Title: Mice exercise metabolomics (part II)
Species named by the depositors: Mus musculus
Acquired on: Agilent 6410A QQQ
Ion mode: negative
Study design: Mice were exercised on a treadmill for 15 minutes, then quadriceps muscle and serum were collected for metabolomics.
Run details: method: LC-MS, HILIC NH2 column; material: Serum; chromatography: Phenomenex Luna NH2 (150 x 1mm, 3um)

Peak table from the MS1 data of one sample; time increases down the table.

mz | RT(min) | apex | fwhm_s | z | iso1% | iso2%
289.074 | 4.89 | 7.6e2 | 11 | - | - | -
213.187 | 4.89 | 6.9e2 | 24 | - | - | -
248.046 | 4.91 | 1.8e3 | 48 | - | - | -
281.248 | 4.91 | 1.0e3 | 16 | - | - | -
195.810 | 4.92 | 7.2e2 | 5 | - | - | -
280.987 | 4.94 | 1.3e3 | 28 | - | - | -
211.065 | 4.94 | 1.2e3 | 12 | - | - | -
594.966 | 5.01 | 8.3e2 | 6 | - | - | -
234.007 | 5.01 | 7.2e2 | 24 | - | - | -
255.827 | 5.02 | 8.2e2 | 9 | - | - | -
134.975 | 5.02 | 7.4e2 | 152 | - | - | -
806.989 | 5.04 | 1.3e3 | 305 | - | - | -
325.021 | 5.04 | 8.7e2 | 10 | - | - | -
198.961 | 5.04 | 7.9e2 | 46 | - | - | -
194.060 | 5.04 | 7.1e2 | 8 | - | - | -
174.961 | 5.06 | 1.1e3 | 9 | - | - | -
254.962 | 5.07 | 7.5e2 | 33 | - | - | -
156.953 | 5.07 | 7.1e2 | 53 | - | - | -
286.108 | 5.09 | 1.3e3 | 12 | - | - | -
275.111 | 5.09 | 1.2e3 | 28 | - | - | -
330.923 | 5.09 | 1.2e3 | 14 | - | - | -
281.250 | 5.09 | 1.1e3 | 42 | 1 | 27 | -
173.960 | 5.09 | 1.1e3 | 112 | - | - | -
329.098 | 5.09 | 1.0e3 | 48 | - | - | -
269.248 | 5.09 | 7.5e2 | 16 | - | - | -
727.995 | 5.11 | 1.2e3 | 131 | - | - | -
263.057 | 5.12 | 1.8e3 | 62 | - | - | -
194.909 | 5.14 | 9.9e2 | 9 | - | - | -
161.844 | 5.14 | 7.1e2 | 24 | - | - | -
253.219 | 5.16 | 1.0e3 | 13 | - | - | -
267.027 | 5.16 | 7.0e2 | 8 | - | - | -
380.980 | 5.17 | 1.0e3 | 21 | - | - | -
129.060 | 5.19 | 9.2e2 | 9 | - | - | -
135.973 | 5.21 | 8.7e2 | 66 | - | - | -
286.104 | 5.22 | 1.1e3 | 10 | - | - | -
388.823 | 5.22 | 6.9e2 | 10 | - | - | -
209.071 | 5.24 | 1.7e3 | 129 | - | - | -
121.031 | 5.24 | 1.3e3 | 104 | - | - | -
275.108 | 5.24 | 1.1e3 | 26 | - | - | -
284.269 | 5.26 | 1.1e3 | 47 | - | - | -
345.097 | 5.26 | 9.2e2 | 7 | - | - | -
380.974 | 5.26 | 9.1e2 | 17 | - | - | -
326.034 | 5.27 | 1.2e3 | 35 | - | - | -
744.954 | 5.27 | 1.0e3 | 77 | - | - | -
330.976 | 5.31 | 9.9e2 | 14 | - | - | -
257.050 | 5.32 | 1.0e3 | 13 | - | - | -
269.250 | 5.32 | 8.5e2 | 19 | - | - | -
386.819 | 5.34 | 8.0e2 | 12 | - | - | -
253.021 | 5.36 | 9.0e2 | 29 | - | - | -
339.036 | 5.37 | 8.4e2 | 40 | - | - | -
173.957 | 5.37 | 8.0e2 | 6 | - | - | -
194.906 | 5.39 | 9.9e2 | 15 | - | - | -
353.140 | 5.39 | 7.6e2 | 9 | - | - | -
649.074 | 5.39 | 7.3e2 | 105 | - | - | -
175.164 | 5.39 | 7.1e2 | 48 | - | - | -
330.979 | 5.41 | 1.2e3 | 38 | - | - | -
444.974 | 5.42 | 9.9e2 | 61 | - | - | -
344.983 | 5.44 | 7.3e2 | 9 | - | - | -
211.068 | 5.46 | 1.1e3 | 10 | - | - | -
126.907 | 5.46 | 1.1e3 | 36 | - | - | -
261.132 | 5.46 | 9.4e2 | 12 | - | - | -
129.057 | 5.47 | 8.4e2 | 33 | - | - | -
265.147 | 5.49 | 9.1e2 | 12 | - | - | -
418.078 | 5.49 | 7.8e2 | 10 | - | - | -
174.956 | 5.51 | 9.9e2 | 48 | - | - | -
325.021 | 5.52 | 8.6e2 | 21 | - | - | -
152.885 | 5.52 | 7.1e2 | 80 | - | - | -
233.044 | 5.54 | 1.3e3 | 26 | - | - | -
199.807 | 5.56 | 8.8e2 | 27 | - | - | -
494.974 | 5.56 | 8.3e2 | 22 | - | - | -
258.925 | 5.57 | 1.5e3 | 7 | - | - | -
134.896 | 5.57 | 1.2e3 | 53 | - | - | -
274.055 | 5.59 | 1.6e3 | 182 | - | - | -
250.038 | 5.59 | 8.6e2 | 11 | - | - | -
210.934 | 5.61 | 1.3e3 | 37 | - | - | -
345.091 | 5.61 | 1.1e3 | 40 | - | - | -
257.052 | 5.61 | 8.5e2 | 17 | - | - | -
174.062 | 5.62 | 9.2e2 | 35 | - | - | -
254.962 | 5.62 | 8.1e2 | 16 | - | - | -
211.068 | 5.64 | 1.2e3 | 29 | - | - | -
265.147 | 5.64 | 9.3e2 | 11 | - | - | -
185.155 | 5.64 | 8.4e2 | 16 | - | - | -
194.988 | 5.66 | 1.0e3 | 64 | - | - | -
263.056 | 5.67 | 1.4e3 | 37 | - | - | -
494.971 | 5.67 | 1.1e3 | 109 | - | - | -
487.295 | 5.67 | 8.4e2 | 6 | - | - | -
94.982 | 5.67 | 7.0e2 | 6 | - | - | -
210.931 | 5.69 | 1.1e3 | 16 | - | - | -
394.975 | 5.69 | 9.3e2 | 37 | - | - | -
134.893 | 5.69 | 7.9e2 | 6 | - | - | -
316.064 | 5.69 | 7.7e2 | 21 | - | - | -
339.034 | 5.69 | 7.2e2 | 6 | - | - | -
194.938 | 5.71 | 1.1e3 | 11 | - | - | -
161.844 | 5.72 | 7.7e2 | 65 | - | - | -
225.083 | 5.74 | 1.5e3 | 114 | - | - | -
325.016 | 5.74 | 7.9e2 | 10 | - | - | -
289.078 | 5.74 | 7.3e2 | 8 | - | - | -
344.984 | 5.76 | 7.3e2 | 21 | - | - | -
286.102 | 5.77 | 1.1e3 | 32 | - | - | -
235.000 | 5.77 | 8.9e2 | 5 | - | - | -
275.112 | 5.77 | 8.3e2 | 15 | - | - | -
156.949 | 5.77 | 7.6e2 | 8 | - | - | -
122.969 | 5.77 | 6.9e2 | 41 | - | - | -
248.046 | 5.79 | 1.7e3 | 31 | - | - | -
232.924 | 5.79 | 1.4e3 | 165 | - | - | -
255.825 | 5.79 | 9.1e2 | 64 | - | - | -
224.167 | 5.79 | 7.5e2 | 36 | - | - | -
293.180 | 5.81 | 7.8e2 | 36 | - | - | -
329.102 | 5.81 | 7.4e2 | 7 | - | - | -
1031.979 | 5.82 | 1.1e3 | 177 | - | - | -
430.973 | 5.84 | 7.2e2 | 32 | - | - | -
262.066 | 5.87 | 8.8e2 | 29 | - | - | -
170.836 | 5.87 | 8.8e2 | 86 | - | - | -
210.935 | 5.89 | 1.2e3 | 20 | - | - | -
92.932 | 5.89 | 9.7e2 | 12 | - | - | -
339.036 | 5.89 | 7.6e2 | 24 | - | - | -
325.025 | 5.89 | 7.1e2 | 11 | - | - | -
172.833 | 5.89 | 7.1e2 | 16 | - | - | -
286.107 | 5.91 | 1.2e3 | 19 | - | - | -
284.273 | 5.91 | 1.0e3 | 9 | - | - | -
159.848 | 5.91 | 8.3e2 | 39 | - | - | -
198.959 | 5.91 | 7.9e2 | 36 | - | - | -
180.992 | 5.92 | 1.5e3 | 52 | - | - | -
269.246 | 5.92 | 9.5e2 | 26 | - | - | -
172.143 | 5.94 | 7.0e2 | 21 | - | - | -
280.986 | 5.96 | 1.4e3 | 59 | - | - | -
233.045 | 5.99 | 1.4e3 | 18 | - | - | -
180.996 | 5.99 | 1.3e3 | 14 | - | - | -
197.810 | 5.99 | 1.2e3 | 19 | - | - | -
234.007 | 5.99 | 9.4e2 | 39 | - | - | -
257.049 | 6.01 | 1.1e3 | 8 | - | - | -
487.306 | 6.04 | 1.0e3 | 10 | - | - | -
210.933 | 6.06 | 1.1e3 | 80 | - | - | -
195.813 | 6.06 | 1.0e3 | 53 | - | - | -
329.098 | 6.06 | 9.8e2 | 13 | - | - | -
275.112 | 6.06 | 8.1e2 | 7 | - | - | -
594.964 | 6.07 | 1.0e3 | 212 | - | - | -
254.963 | 6.07 | 7.3e2 | 24 | - | - | -
177.043 | 6.09 | 1.7e3 | 45 | - | - | -
98.954 | 6.09 | 7.1e2 | 34 | - | - | -
274.054 | 6.11 | 1.5e3 | 74 | - | - | -
230.916 | 6.11 | 9.9e2 | 8 | - | - | -
233.046 | 6.12 | 1.1e3 | 4 | - | - | -
174.950 | 6.12 | 8.7e2 | 14 | - | - | -
275.107 | 6.12 | 7.9e2 | 11 | - | - | -
284.267 | 6.14 | 9.5e2 | 12 | - | - | -
219.846 | 6.14 | 7.0e2 | 44 | - | - | -
380.976 | 6.16 | 1.3e3 | 13 | - | - | -
257.820 | 6.16 | 9.4e2 | 22 | - | - | -
250.042 | 6.16 | 8.1e2 | 19 | - | - | -
968.001 | 6.17 | 8.0e2 | 77 | - | - | -
265.033 | 6.21 | 1.4e3 | 98 | - | - | -
284.269 | 6.21 | 1.2e3 | 53 | - | - | -
281.250 | 6.21 | 1.1e3 | 75 | - | - | -
269.251 | 6.21 | 9.2e2 | 13 | - | - | -
794.951 | 6.22 | 8.9e2 | 172 | - | - | -
293.181 | 6.22 | 7.6e2 | 5 | - | - | -
330.081 | 6.24 | 7.8e2 | 13 | - | - | -
267.027 | 6.24 | 7.2e2 | 7 | - | - | -
329.093 | 6.26 | 8.5e2 | 17 | - | - | -
244.988 | 6.26 | 6.9e2 | 7 | - | - | -
263.057 | 6.27 | 1.5e3 | 19 | - | - | -
134.897 | 6.27 | 1.4e3 | 80 | - | - | -
265.149 | 6.27 | 1.1e3 | 45 | - | - | -
330.980 | 6.27 | 1.1e3 | 27 | - | - | -
174.956 | 6.27 | 9.2e2 | 12 | - | - | -
241.219 | 6.29 | 1.4e3 | 47 | - | - | -
192.071 | 6.29 | 7.8e2 | 4 | - | - | -
194.988 | 6.31 | 7.9e2 | 18 | - | - | -
197.812 | 6.32 | 1.1e3 | 9 | - | - | -
194.060 | 6.32 | 7.0e2 | 13 | - | - | -
211.066 | 6.34 | 1.3e3 | 36 | - | - | -
156.955 | 6.34 | 8.0e2 | 25 | - | - | -
173.960 | 6.36 | 1.1e3 | 103 | - | - | -
159.846 | 6.36 | 7.5e2 | 28 | - | - | -
269.249 | 6.37 | 8.5e2 | 13 | - | - | -
177.045 | 6.39 | 1.7e3 | 7 | - | - | -
199.172 | 6.41 | 1.4e3 | 85 | - | - | -
257.054 | 6.41 | 1.2e3 | 11 | - | - | -
430.976 | 6.41 | 8.0e2 | 68 | - | - | -
136.938 | 6.42 | 1.6e3 | 155 | - | - | -
197.809 | 6.42 | 1.1e3 | 29 | - | - | -
174.952 | 6.42 | 9.1e2 | 16 | - | - | -
224.168 | 6.42 | 7.8e2 | 17 | - | - | -
344.983 | 6.42 | 7.6e2 | 8 | - | - | -
332.916 | 6.42 | 7.2e2 | 10 | - | - | -
130.996 | 6.44 | 1.5e3 | 13 | - | - | -
380.980 | 6.44 | 8.3e2 | 10 | - | - | -
225.084 | 6.46 | 1.3e3 | 51 | - | - | -
235.003 | 6.47 | 8.0e2 | 48 | - | - | -
194.056 | 6.47 | 7.7e2 | 25 | - | - | -
257.821 | 6.49 | 9.8e2 | 94 | - | - | -
487.305 | 6.49 | 9.4e2 | 11 | - | - | -
195.816 | 6.49 | 7.8e2 | 8 | - | - | -
253.218 | 6.51 | 7.9e2 | 24 | - | - | -
253.025 | 6.52 | 9.0e2 | 30 | - | - | -
180.994 | 6.54 | 1.4e3 | 19 | - | - | -
257.051 | 6.54 | 1.1e3 | 20 | - | - | -
329.097 | 6.54 | 8.1e2 | 24 | - | - | -
744.954 | 6.56 | 1.1e3 | 119 | - | - | -
293.181 | 6.56 | 7.7e2 | 19 | - | - | -
194.988 | 6.57 | 8.9e2 | 15 | - | - | -
254.960 | 6.57 | 7.6e2 | 13 | - | - | -
261.136 | 6.59 | 1.1e3 | 13 | - | - | -
197.808 | 6.59 | 1.0e3 | 22 | - | - | -
156.951 | 6.59 | 9.8e2 | 11 | - | - | -
230.988 | 6.61 | 1.7e3 | 38 | - | - | -
263.056 | 6.61 | 1.4e3 | 14 | 1 | 29 | -
230.920 | 6.61 | 9.5e2 | 7 | - | - | -
326.033 | 6.62 | 1.1e3 | 57 | - | - | -
289.076 | 6.62 | 8.8e2 | 34 | - | - | -
161.844 | 6.62 | 6.9e2 | 24 | - | - | -
248.048 | 6.64 | 1.4e3 | 14 | - | - | -
330.980 | 6.64 | 1.2e3 | 9 | - | - | -
248.046 | 6.66 | 1.4e3 | 40 | - | - | -
194.986 | 6.66 | 9.8e2 | 9 | - | - | -
262.068 | 6.66 | 8.3e2 | 22 | - | - | -
170.834 | 6.71 | 8.1e2 | 16 | - | - | -
253.021 | 6.71 | 7.0e2 | 6 | - | - | -
174.059 | 6.72 | 7.1e2 | 8 | - | - | -
198.958 | 6.74 | 7.7e2 | 9 | - | - | -
487.302 | 6.76 | 1.1e3 | 29 | - | - | -
155.948 | 6.76 | 7.0e2 | 82 | - | - | -
225.081 | 6.79 | 1.1e3 | 9 | - | - | -
261.132 | 6.79 | 1.0e3 | 30 | - | - | -
122.969 | 6.79 | 7.8e2 | 8 | - | - | -
232.924 | 6.81 | 1.3e3 | 47 | - | - | -
174.952 | 6.81 | 1.0e3 | 7 | - | - | -
345.090 | 6.81 | 9.9e2 | 33 | - | - | -
806.996 | 6.81 | 9.5e2 | 8 | - | - | -
234.009 | 6.81 | 8.4e2 | 10 | - | - | -
174.061 | 6.81 | 7.3e2 | 17 | - | - | -
267.027 | 6.82 | 1.1e3 | 22 | - | - | -
194.989 | 6.82 | 9.8e2 | 60 | - | - | -
409.191 | 6.82 | 7.0e2 | 4 | - | - | -
330.923 | 6.84 | 1.2e3 | 36 | - | - | -
175.164 | 6.84 | 7.3e2 | 107 | - | - | -
211.067 | 6.86 | 1.3e3 | 25 | - | - | -
258.923 | 6.87 | 1.8e3 | 142 | - | - | -
1030.013 | 6.87 | 7.4e2 | 231 | - | - | -
253.017 | 6.87 | 7.1e2 | 10 | - | - | -
194.938 | 6.89 | 1.3e3 | 17 | - | - | -
185.155 | 6.89 | 7.4e2 | 12 | - | - | -
121.032 | 6.91 | 1.0e3 | 30 | - | - | -
254.961 | 6.91 | 7.9e2 | 13 | - | - | -
225.085 | 6.94 | 1.3e3 | 21 | - | - | -
110.979 | 6.94 | 1.2e3 | 9 | - | - | -
235.003 | 6.94 | 1.1e3 | 17 | - | - | -
198.962 | 6.94 | 8.0e2 | 44 | - | - | -
253.219 | 6.96 | 7.6e2 | 38 | - | - | -
186.975 | 6.96 | 7.4e2 | 21 | - | - | -
293.180 | 6.97 | 7.4e2 | 32 | - | - | -
329.101 | 6.99 | 9.2e2 | 12 | - | - | -
284.270 | 7.01 | 1.4e3 | 71 | - | - | -
232.926 | 7.01 | 1.2e3 | 9 | - | - | -
220.068 | 7.02 | 7.6e2 | 9 | - | - | -
156.953 | 7.02 | 7.6e2 | 42 | - | - | -
180.994 | 7.04 | 1.7e3 | 10 | - | - | -
194.941 | 7.04 | 1.1e3 | 8 | - | - | -
326.034 | 7.04 | 9.2e2 | 19 | - | - | -
487.294 | 7.04 | 9.2e2 | 17 | - | - | -
134.976 | 7.04 | 9.0e2 | 21 | - | - | -
380.976 | 7.04 | 7.8e2 | 43 | - | - | -
318.154 | 7.04 | 7.0e2 | 11 | - | - | -
286.105 | 7.07 | 1.4e3 | 90 | - | - | -
232.922 | 7.09 | 1.5e3 | 9 | - | - | -
263.058 | 7.11 | 1.7e3 | 104 | - | - | -
727.990 | 7.11 | 1.0e3 | 11 | - | - | -
174.061 | 7.12 | 8.4e2 | 12 | - | - | -
233.044 | 7.14 | 1.6e3 | 66 | - | - | -
241.219 | 7.14 | 1.5e3 | 105 | - | - | -
275.113 | 7.14 | 8.6e2 | 10 | - | - | -
161.845 | 7.14 | 7.2e2 | 14 | - | - | -
255.826 | 7.16 | 1.1e3 | 33 | - | - | -
194.907 | 7.16 | 1.0e3 | 17 | - | - | -
211.066 | 7.17 | 1.1e3 | 10 | - | - | -
444.975 | 7.17 | 9.3e2 | 147 | - | - | -
344.983 | 7.17 | 7.8e2 | 31 | - | - | -
186.975 | 7.17 | 6.9e2 | 13 | - | - | -
289.081 | 7.19 | 8.0e2 | 12 | - | - | -
156.956 | 7.19 | 7.7e2 | 11 | - | - | -
330.982 | 7.21 | 1.1e3 | 10 | - | - | -
194.938 | 7.22 | 1.5e3 | 20 | - | - | -
170.835 | 7.22 | 8.0e2 | 16 | - | - | -
185.155 | 7.22 | 7.9e2 | 22 | - | - | -
61.991 | 7.22 | 6.8e2 | 8 | - | - | -
152.941 | 7.24 | 1.8e3 | 331 | - | - | -
174.957 | 7.24 | 9.8e2 | 38 | - | - | -
380.980 | 7.24 | 8.9e2 | 12 | - | - | -
1030.005 | 7.24 | 7.2e2 | 13 | - | - | -
257.051 | 7.26 | 1.2e3 | 16 | - | - | -
192.070 | 7.26 | 7.0e2 | 23 | - | - | -
329.097 | 7.27 | 9.2e2 | 17 | - | - | -
225.082 | 7.29 | 1.3e3 | 19 | - | - | -
285.047 | 7.29 | 1.1e3 | 9 | - | - | -
394.977 | 7.31 | 1.0e3 | 93 | - | - | -
176.926 | 7.31 | 8.1e2 | 31 | - | - | -
487.301 | 7.32 | 9.8e2 | 10 | - | - | -
253.019 | 7.32 | 7.7e2 | 14 | - | - | -
225.086 | 7.34 | 1.3e3 | 8 | - | - | -
337.064 | 7.36 | 1.2e3 | 11 | - | - | -
254.962 | 7.36 | 9.2e2 | 18 | - | - | -
262.066 | 7.36 | 6.9e2 | 11 | - | - | -
230.990 | 7.37 | 1.4e3 | 23 | - | - | -
269.251 | 7.37 | 7.2e2 | 12 | - | - | -
136.937 | 7.39 | 1.1e3 | 14 | - | - | -
261.134 | 7.41 | 8.6e2 | 9 | - | - | -
161.843 | 7.41 | 7.7e2 | 42 | - | - | -
219.847 | 7.41 | 7.5e2 | 33 | - | - | -
339.035 | 7.41 | 7.0e2 | 14 | - | - | -
194.931 | 7.42 | 1.3e3 | 14 | - | - | -
968.002 | 7.42 | 8.2e2 | 89 | - | - | -
345.089 | 7.44 | 9.2e2 | 5 | - | - | -
430.975 | 7.44 | 8.4e2 | 40 | - | - | -
281.248 | 7.46 | 9.0e2 | 5 | - | - | -
274.053 | 7.47 | 1.3e3 | 21 | - | - | -
210.930 | 7.47 | 9.7e2 | 12 | - | - | -
134.974 | 7.47 | 7.7e2 | 34 | - | - | -
305.073 | 7.49 | 1.7e3 | 15 | - | - | -
250.042 | 7.49 | 9.0e2 | 18 | - | - | -
174.061 | 7.49 | 8.2e2 | 61 | - | - | -
211.068 | 7.51 | 1.1e3 | 65 | - | - | -
312.995 | 7.51 | 7.6e2 | 12 | - | - | -
311.003 | 7.52 | 1.8e3 | 10 | 1 | 19 | -
265.034 | 7.52 | 1.2e3 | 38 | - | - | -
180.994 | 7.54 | 1.3e3 | 9 | - | - | -
330.979 | 7.54 | 1.2e3 | 53 | - | - | -
255.826 | 7.54 | 9.6e2 | 4 | - | - | -
198.961 | 7.54 | 8.2e2 | 68 | - | - | -
171.104 | 7.56 | 7.2e2 | 33 | - | - | -
192.074 | 7.57 | 6.8e2 | 9 | - | - | -
248.047 | 7.59 | 1.5e3 | 53 | - | - | -
1033.988 | 7.59 | 9.7e2 | 177 | 1 | 37 | -
329.094 | 7.59 | 9.4e2 | 19 | - | - | -
285.046 | 7.62 | 9.6e2 | 5 | - | - | -
185.157 | 7.62 | 6.9e2 | 9 | - | - | -
277.130 | 7.64 | 7.5e2 | 6 | - | - | -
194.938 | 7.67 | 1.1e3 | 14 | - | - | -
265.149 | 7.67 | 8.7e2 | 56 | - | - | -
330.922 | 7.67 | 8.4e2 | 9 | - | - | -
235.001 | 7.69 | 8.0e2 | 38 | - | - | -
199.172 | 7.71 | 1.4e3 | 61 | - | - | -
958.973 | 7.71 | 1.2e3 | 314 | - | - | -
489.299 | 7.71 | 8.7e2 | 15 | - | - | -
254.963 | 7.71 | 8.1e2 | 25 | - | - | -
174.957 | 7.72 | 7.9e2 | 16 | - | - | -
170.834 | 7.74 | 9.8e2 | 31 | - | - | -
293.179 | 7.74 | 7.9e2 | 29 | - | - | -
194.933 | 7.76 | 1.2e3 | 7 | - | - | -
194.907 | 7.77 | 1.2e3 | 16 | - | - | -
210.933 | 7.77 | 1.1e3 | 44 | - | - | -
281.251 | 7.77 | 8.5e2 | 19 | - | - | -
242.176 | 7.77 | 7.0e2 | 10 | - | - | -
744.954 | 7.79 | 9.6e2 | 69 | - | - | -
326.032 | 7.79 | 8.6e2 | 46 | - | - | -
244.986 | 7.79 | 8.4e2 | 15 | - | - | -
544.967 | 7.81 | 9.3e2 | 259 | - | - | -
159.847 | 7.81 | 8.3e2 | 37 | - | - | -
134.975 | 7.81 | 8.0e2 | 19 | - | - | -
257.048 | 7.81 | 7.5e2 | 6 | - | - | -
194.990 | 7.82 | 7.1e2 | 8 | - | - | -
1031.979 | 7.84 | 9.9e2 | 173 | - | - | -
494.973 | 7.84 | 8.7e2 | 9 | - | - | -
262.070 | 7.84 | 7.2e2 | 22 | - | - | -
121.031 | 7.86 | 1.3e3 | 53 | - | - | -
344.984 | 7.86 | 8.1e2 | 20 | - | - | -
339.038 | 7.87 | 8.6e2 | 28 | - | - | -
694.956 | 7.89 | 9.8e2 | 108 | - | - | -
192.071 | 7.89 | 8.7e2 | 46 | - | - | -
330.979 | 7.91 | 1.0e3 | 9 | - | - | -
224.167 | 7.91 | 7.2e2 | 66 | - | - | -
219.847 | 7.91 | 7.2e2 | 76 | - | - | -
159.849 | 7.91 | 6.9e2 | 5 | - | - | -
248.045 | 7.92 | 1.7e3 | 8 | - | - | -
275.110 | 7.92 | 9.4e2 | 39 | - | - | -
544.971 | 7.94 | 8.8e2 | 9 | - | - | -
156.952 | 7.94 | 7.7e2 | 59 | - | - | -
388.823 | 7.94 | 7.2e2 | 8 | - | - | -
257.821 | 7.96 | 1.0e3 | 30 | - | - | -
345.089 | 7.97 | 9.2e2 | 18 | - | - | -
430.976 | 7.97 | 8.0e2 | 40 | - | - | -
209.071 | 7.99 | 1.3e3 | 59 | - | - | -
794.950 | 7.99 | 8.4e2 | 106 | - | - | -
325.024 | 7.99 | 7.5e2 | 8 | - | - | -
265.149 | 8.01 | 1.2e3 | 33 | - | - | -
487.299 | 8.01 | 1.1e3 | 17 | - | - | -
727.998 | 8.01 | 9.0e2 | 10 | - | - | -
234.008 | 8.01 | 7.3e2 | 31 | - | - | -
286.107 | 8.02 | 1.1e3 | 13 | - | - | -
209.074 | 8.02 | 1.1e3 | 16 | - | - | -
329.094 | 8.02 | 8.6e2 | 9 | - | - | -
418.076 | 8.02 | 7.0e2 | 32 | - | - | -
173.960 | 8.04 | 1.0e3 | 29 | - | - | -
330.922 | 8.04 | 8.5e2 | 23 | - | - | -
180.995 | 8.06 | 1.2e3 | 19 | - | - | -
269.249 | 8.06 | 7.2e2 | 47 | - | - | -
644.961 | 8.09 | 1.2e3 | 62 | - | - | -
289.078 | 8.09 | 7.0e2 | 7 | - | - | -
258.925 | 8.11 | 1.3e3 | 9 | - | - | -
487.299 | 8.11 | 1.2e3 | 103 | - | - | -
